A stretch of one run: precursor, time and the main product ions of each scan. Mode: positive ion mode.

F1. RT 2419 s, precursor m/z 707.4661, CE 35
521.5261 3
539.5703 2
577.4379 3
595.5456 100
613.5721 9
689.3454 4

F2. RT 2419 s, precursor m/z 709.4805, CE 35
579.5449 3
596.5695 16
597.4967 100
611.5604 3
691.8049 3

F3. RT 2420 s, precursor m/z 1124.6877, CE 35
864.5090 2
994.5879 4
995.6537 7
1038.7083 3
1065.6692 45
1066.6191 100
1067.6025 2
1096.7511 5
1105.7102 9
1106.6827 24

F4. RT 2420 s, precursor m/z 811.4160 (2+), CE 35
665.7745 6
666.5275 7
680.1085 44
680.9492 8
722.3782 4
723.0072 9
727.7803 4
736.6113 100
737.4969 12
788.1411 17
793.4865 8
802.1602 4
1065.4272 5
1066.4846 4
1164.5586 14
1165.6008 11
1221.6049 5
1222.6104 5

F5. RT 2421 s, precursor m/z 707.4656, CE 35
521.4254 4
559.6758 3
577.4270 3
595.5245 100
613.5678 7
689.4278 3

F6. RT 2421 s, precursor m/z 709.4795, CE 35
523.4135 2
579.5370 4
597.4474 100
611.5228 4
691.3693 4

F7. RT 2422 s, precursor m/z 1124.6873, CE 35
864.5154 2
994.5442 6
995.6802 7
1037.6509 3
1038.6249 4
1065.6091 76
1066.6143 100
1095.6287 3
1096.6095 4
1105.6953 16
1106.6675 25

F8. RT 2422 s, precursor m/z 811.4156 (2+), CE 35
665.9183 9
666.6515 9
680.1752 74
681.0214 10
722.4250 6
723.1230 12
728.1302 6
736.3276 50
737.0186 100
788.1764 26
789.0084 7
793.7516 9
1065.4924 6
1066.5164 9
1164.5210 14
1165.5676 19
1221.5493 7
1222.5852 8

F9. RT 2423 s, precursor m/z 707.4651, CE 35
521.3417 3
539.4858 3
577.5688 2
595.4822 100
613.3835 9
689.5708 4

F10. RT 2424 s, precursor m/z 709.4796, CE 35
597.4366 100
611.4969 3
691.3521 4

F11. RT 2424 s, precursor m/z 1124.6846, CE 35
863.4583 2
864.5383 2
994.6232 7
995.6206 7
1037.6604 3
1038.6511 4
1065.6544 97
1066.6464 100
1095.6146 4
1096.7039 4
1105.6576 22
1106.5829 27

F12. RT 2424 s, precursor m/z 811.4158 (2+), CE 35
666.1417 12
667.0380 3
680.1565 49
680.8909 9
722.6453 14
723.5383 3
736.6728 100
737.4461 18
788.3799 19
793.7556 7
801.7095 5
1065.5115 5
1066.5735 4
1164.5511 13
1165.5385 11
1166.6001 3
1221.6246 5
1222.5736 6

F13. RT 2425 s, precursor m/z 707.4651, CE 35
521.3964 3
559.4674 3
595.5185 100
609.3639 4
613.6036 9
689.3752 2

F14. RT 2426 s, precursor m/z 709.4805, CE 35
317.2183 2
429.2031 2
453.0495 2
561.7342 3
579.1966 4
595.5237 3
596.7465 33
597.6205 100
611.5132 6
614.5861 3
634.5939 2
677.4568 3
690.8935 2

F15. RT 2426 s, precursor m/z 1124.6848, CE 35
994.8124 3
995.6606 5
1038.5723 4
1065.7666 35
1066.6482 100
1067.5718 2
1096.7231 4
1105.8003 8
1106.6555 23

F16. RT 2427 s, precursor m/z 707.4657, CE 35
451.3347 4
559.5342 2
577.4173 4
595.4835 100
613.6055 7

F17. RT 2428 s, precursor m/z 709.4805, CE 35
597.4144 100
691.1891 4

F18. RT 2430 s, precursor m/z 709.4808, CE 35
505.3704 2
523.5487 2
541.4335 2
561.6191 3
579.4321 3
596.9371 43
597.6242 100
611.4490 3
690.8538 3
691.5027 4

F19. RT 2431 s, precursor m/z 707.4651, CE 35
313.2738 2
521.6572 3
559.5347 3
577.6035 3
587.5587 3
595.5519 100
609.4250 3
613.5650 2
675.3598 5

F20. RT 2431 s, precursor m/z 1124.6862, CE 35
863.4307 2
864.4839 2
994.5238 6
995.6172 7
1037.7196 3
1038.6693 4
1065.6534 76
1066.6118 100
1067.7300 2
1095.5850 3
1096.5874 4
1105.6411 19
1106.6183 25

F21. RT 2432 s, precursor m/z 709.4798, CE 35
597.5320 100
611.4517 4

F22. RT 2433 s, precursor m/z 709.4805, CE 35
597.4581 100
611.3997 2

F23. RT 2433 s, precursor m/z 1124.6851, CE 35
994.4954 5
995.6121 8
1037.5442 2
1038.6003 4
1065.6504 66
1066.6029 100
1067.4956 2
1095.6621 2
1096.7520 3
1105.6404 14
1106.6305 26

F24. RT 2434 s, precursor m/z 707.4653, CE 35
425.5091 2
521.4059 4
539.2901 4
577.4883 3
595.5421 100
613.5644 7
675.5045 3
689.4328 5

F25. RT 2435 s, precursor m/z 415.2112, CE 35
133.0562 57
145.0178 6
151.1867 12
171.1989 4
217.0529 7
228.7868 8
246.9499 24
251.1968 5
259.1715 16
277.1041 39
279.2125 35
295.0939 100
297.2135 4
396.3065 5
397.2445 14
399.9389 3
404.2037 7
406.8758 12

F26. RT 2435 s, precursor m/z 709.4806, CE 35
596.8533 15
597.5618 100

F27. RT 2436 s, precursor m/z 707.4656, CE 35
503.3983 3
521.5365 4
539.4638 4
559.3594 2
577.4985 3
595.5374 100
609.3244 4
613.4667 5
689.3941 3

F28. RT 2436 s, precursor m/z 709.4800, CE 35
579.4783 3
595.2538 2
596.3461 5
597.4369 100
611.4464 5
691.2054 5

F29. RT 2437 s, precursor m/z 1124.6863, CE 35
863.4526 2
898.5537 2
994.5411 7
995.6567 7
1037.6610 4
1038.7341 4
1065.6448 100
1066.6053 97
1095.6837 5
1096.6342 3
1105.6719 22
1106.6639 25

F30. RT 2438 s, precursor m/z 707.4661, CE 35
429.1607 3
521.4816 2
539.4322 2
577.4557 2
595.4855 100
613.6021 4
689.4501 5

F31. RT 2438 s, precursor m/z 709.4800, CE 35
596.5910 6
597.5710 100
611.3568 2
691.3730 2

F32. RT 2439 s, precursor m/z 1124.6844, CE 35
863.5138 2
994.6069 6
995.6179 7
1037.8247 2
1038.6682 3
1065.6985 65
1066.6404 100
1095.7955 3
1096.6924 3
1105.6677 15
1106.6473 27

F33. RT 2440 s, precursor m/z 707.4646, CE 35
317.3417 2
332.8931 2
521.4868 2
539.4477 3
577.5753 3
595.4327 100
609.4708 3
613.4029 5
689.3233 4

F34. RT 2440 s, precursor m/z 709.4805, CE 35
597.4140 100
611.3611 2

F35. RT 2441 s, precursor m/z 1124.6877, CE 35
994.5472 4
995.6632 7
1038.6265 4
1065.5881 38
1066.5874 100
1067.5800 3
1096.6709 5
1105.6372 8
1106.6401 26

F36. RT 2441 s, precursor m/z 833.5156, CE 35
317.2706 38
573.2256 93
573.8271 23
577.2156 17
619.4182 19
702.2905 15
729.0096 25
735.2177 21
745.2079 25
752.3313 15
758.8596 21
759.6317 30
795.8616 14
801.6342 25
809.9349 100
811.4411 14
815.0851 36
815.7181 16

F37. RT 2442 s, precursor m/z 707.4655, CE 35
521.5441 4
577.3019 3
595.5126 100
609.4422 2
613.5094 5
675.3080 2
689.2895 2

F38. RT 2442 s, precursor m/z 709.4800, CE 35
317.3396 3
453.2844 2
471.1619 2
522.9099 3
523.6162 2
561.6427 2
596.6649 20
597.6097 100
611.2026 4
691.1899 7

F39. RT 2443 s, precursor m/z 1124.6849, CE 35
863.5554 3
864.5001 2
994.6033 7
995.6881 7
1037.6584 3
1038.6484 5
1061.6746 2
1065.6820 100
1066.6494 99
1095.6262 4
1096.6378 5
1105.6666 23
1106.6394 26

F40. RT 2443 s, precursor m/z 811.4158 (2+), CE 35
666.0343 17
680.0956 69
680.8875 13
722.6896 15
736.3397 74
737.0032 100
737.9513 6
788.2200 30
789.1274 8
793.2280 11
794.0429 9
801.6918 9
1065.4148 8
1066.4780 7
1164.5583 20
1165.5649 23
1221.6401 11
1222.5328 7

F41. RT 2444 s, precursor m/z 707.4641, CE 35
428.7294 4
503.5935 4
521.4854 3
559.6492 3
595.4907 100
613.4606 5
689.3739 4

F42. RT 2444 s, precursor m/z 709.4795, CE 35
597.3693 100
691.4085 2

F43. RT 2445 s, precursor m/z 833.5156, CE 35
317.3094 36
349.2844 19
527.9386 10
573.4084 65
647.4897 12
691.1418 20
695.1760 34
710.2002 16
736.9321 15
751.7491 32
758.9385 11
759.5784 14
769.5204 15
779.0670 13
779.7439 38
809.6072 100
810.3889 43
815.6738 10

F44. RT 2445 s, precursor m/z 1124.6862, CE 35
863.4916 2
994.6157 3
995.6917 7
1037.6108 2
1038.6064 4
1065.6083 48
1066.6089 100
1067.5242 2
1095.5625 2
1096.6919 3
1105.7336 12
1106.6471 26

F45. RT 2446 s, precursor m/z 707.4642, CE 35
521.5061 2
559.1913 2
577.4189 3
595.4871 100
613.5839 4
675.3536 2
689.4037 2

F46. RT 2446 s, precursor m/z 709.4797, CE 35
579.6693 2
597.4116 100
611.4537 4
691.3193 3

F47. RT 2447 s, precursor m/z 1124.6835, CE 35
864.6329 2
994.5608 5
995.5593 7
1037.6760 3
1038.5972 3
1065.7039 73
1066.6428 100
1067.6536 2
1095.5687 3
1096.6670 4
1105.6636 15
1106.6807 26

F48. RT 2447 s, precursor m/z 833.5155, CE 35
317.1587 26
555.0413 69
573.2814 100
577.1510 29
582.4738 14
670.1697 25
702.4207 17
723.7687 32
737.3146 19
747.9432 16
759.0001 53
800.9453 16
808.3647 25
809.2670 80
810.1016 41
814.1307 13
815.2683 51
817.7812 17

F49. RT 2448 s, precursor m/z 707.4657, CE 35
521.5611 2
539.4940 3
577.3357 2
595.4611 100
613.6911 3
689.3321 4

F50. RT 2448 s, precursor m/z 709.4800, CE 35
579.4942 2
597.4235 100
611.4796 2
691.4640 3

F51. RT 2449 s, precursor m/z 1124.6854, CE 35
863.5159 2
994.5911 6
995.5957 9
1038.6095 4
1065.6636 80
1066.5994 100
1095.6594 3
1096.7439 3
1105.6189 17
1106.5930 25

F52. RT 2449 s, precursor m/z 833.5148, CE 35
553.6469 22
555.4691 20
573.2759 81
577.0778 41
670.3923 36
694.7568 22
695.3798 30
698.1395 20
702.9561 20
721.0701 27
759.0138 32
759.7491 23
760.4548 24
801.1741 50
808.4405 42
809.2905 100
810.3392 25
815.4826 80

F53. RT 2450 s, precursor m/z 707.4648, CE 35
521.4017 4
539.5168 2
559.4588 4
577.6049 5
595.4995 100
609.4576 8
613.3229 5
675.5020 4

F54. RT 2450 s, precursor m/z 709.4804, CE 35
597.4240 100
691.5720 2

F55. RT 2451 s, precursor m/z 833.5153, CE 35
317.2710 18
358.1663 12
558.9901 12
572.4741 12
573.5042 100
589.6443 10
606.4247 13
669.4970 11
714.0251 9
758.7407 13
792.5994 29
801.5053 9
808.4560 18
809.6236 98
810.8238 46
812.1028 9
814.3180 12
815.1825 40

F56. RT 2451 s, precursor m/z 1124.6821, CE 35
863.5521 2
899.5250 2
994.5356 6
995.5549 7
1037.7493 3
1038.6669 4
1062.7631 2
1065.6152 90
1066.6165 100
1067.7023 2
1095.6171 2
1096.6459 4
1105.6846 19
1106.6318 25

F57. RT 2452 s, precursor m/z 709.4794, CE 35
596.7120 13
597.4867 100
611.4444 2
691.3975 3

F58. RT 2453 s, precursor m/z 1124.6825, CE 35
994.5344 6
995.5564 7
1037.6379 3
1038.6796 4
1065.6273 73
1066.6149 100
1095.5608 3
1096.6172 3
1105.6528 16
1106.6573 25

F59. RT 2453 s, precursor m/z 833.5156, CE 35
317.0435 35
335.3886 10
553.7236 12
555.3100 19
573.3754 100
593.2738 11
596.2444 14
653.4193 13
670.7097 15
703.3194 11
743.3621 10
758.5997 22
797.1487 15
809.3626 82
810.0745 73
811.1982 41
815.0316 21
815.8183 22

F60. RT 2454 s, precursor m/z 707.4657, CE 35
333.1095 3
429.2281 2
451.3718 3
521.4360 3
539.5926 4
577.4955 5
594.9077 8
595.5234 100
613.5440 7
675.5703 2
689.3466 7

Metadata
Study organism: Brassica oleracea var. capitata
Instrument: LTQ-FT (Thermo Fisher Scientific)
Sample: tissue: leaf; cultivar: Kinkei201gou; organism: Brassica oleracea var. capitata
Study: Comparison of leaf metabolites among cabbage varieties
